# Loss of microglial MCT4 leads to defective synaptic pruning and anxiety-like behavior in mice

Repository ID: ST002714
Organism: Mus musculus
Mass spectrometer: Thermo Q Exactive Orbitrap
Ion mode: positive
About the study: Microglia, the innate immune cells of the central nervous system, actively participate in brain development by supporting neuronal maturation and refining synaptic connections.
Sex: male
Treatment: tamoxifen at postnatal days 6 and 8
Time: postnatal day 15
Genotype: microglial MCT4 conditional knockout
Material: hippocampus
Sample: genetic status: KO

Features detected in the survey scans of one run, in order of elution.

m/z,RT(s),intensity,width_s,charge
781.558,225,9.9e3,2,-
740.523,225,9.8e3,3,-
835.604,225,9.3e3,3,-
796.078,225,8.1e3,4,1
836.615,225,8.1e3,3,-
808.077,225,7.7e3,8,1
819.574,225,7.6e3,2,2
807.070,225,7.1e3,2,-
772.079,225,6.9e3,8,2
747.609,225,6.7e3,2,-
813.616,225,6.7e3,3,-
855.572,225,6.6e3,2,-
856.583,225,6.4e3,2,-
838.632,225,6.2e3,2,-
89.841,225,6.0e3,2,-
789.525,225,6.0e3,2,-
90.065,225,6.0e3,3,-
744.555,225,6.0e3,2,1
816.554,225,5.6e3,3,-
86.949,225,5.5e3,2,-
733.558,225,5.4e3,2,-
858.599,225,4.7e3,3,-
790.623,225,4.3e3,2,-
768.494,225,4.2e3,2,-
81.617,225,3.8e3,3,-
426.358,225,3.8e3,3,-
819.070,225,3.5e3,3,-
84.731,225,3.2e3,2,-
87.399,225,3.1e3,2,-
89.729,225,3.0e3,3,-
158.964,226,2.6e5,1,-
80.948,226,3.7e5,1,-
810.600,226,2.3e5,4,-
82.945,226,1.2e5,1,-
828.552,226,9.7e4,2,-
850.555,226,8.6e4,1,-
805.556,226,8.0e4,2,-
518.322,226,7.1e4,1,-
104.107,227,5.0e5,3,-
88.509,227,4.8e5,1,-
194.118,227,3.3e5,1,-
806.570,227,2.2e5,6,-
230.248,227,1.9e5,1,-
118.086,227,1.4e5,1,-
496.340,227,1.4e5,2,-
809.589,227,1.1e5,3,-
74.060,227,6.9e5,2,-
339.904,227,3.3e5,2,-
90.506,227,2.9e5,3,-
165.114,227,2.3e5,2,-
97.076,227,2.1e5,6,-
108.081,227,1.9e5,2,-
112.967,227,6.8e5,3,-
219.033,227,5.1e5,2,-
131.032,227,4.1e5,3,-
94.547,227,3.1e5,1,-
298.274,227,2.9e5,3,-
178.006,227,2.1e5,2,-
100.957,227,2.1e5,3,-
188.958,228,6.9e5,2,-
290.887,228,6.9e5,1,-
359.819,228,6.8e5,3,-
134.530,228,5.5e5,2,-
505.749,228,5.4e5,2,-
315.941,228,5.2e5,3,-
143.061,228,5.2e5,3,-
114.558,228,5.2e5,4,-
474.846,228,4.9e5,2,-
563.777,228,4.6e5,2,-
176.144,228,4.6e5,3,-
223.015,228,4.5e5,2,-
316.936,228,4.4e5,2,-
305.899,228,4.4e5,3,-
491.713,228,4.3e5,3,-
472.735,228,4.3e5,3,-
142.991,228,4.3e5,3,-
126.956,228,4.2e5,3,-
160.984,228,4.0e5,5,-
184.018,228,3.8e5,3,-
288.641,228,3.6e5,3,-
406.758,228,3.5e5,2,-
504.719,228,3.5e5,2,-
99.011,228,3.5e5,3,-
69.994,228,3.5e5,3,-
311.946,228,3.4e5,2,-
113.036,228,3.4e5,5,-
503.713,228,3.3e5,3,-
269.921,228,3.2e5,3,-
195.512,228,3.0e5,3,-
206.014,228,2.7e5,3,-
505.730,228,2.4e5,1,-
134.032,228,2.3e5,4,-
100.510,228,2.2e5,3,-
168.994,228,2.1e5,3,-
168.010,228,2.1e5,5,-
211.011,228,1.9e5,3,-
553.687,228,1.7e5,2,-
125.972,228,1.7e5,4,-
230.005,228,1.6e5,3,-
192.062,228,1.5e5,3,-
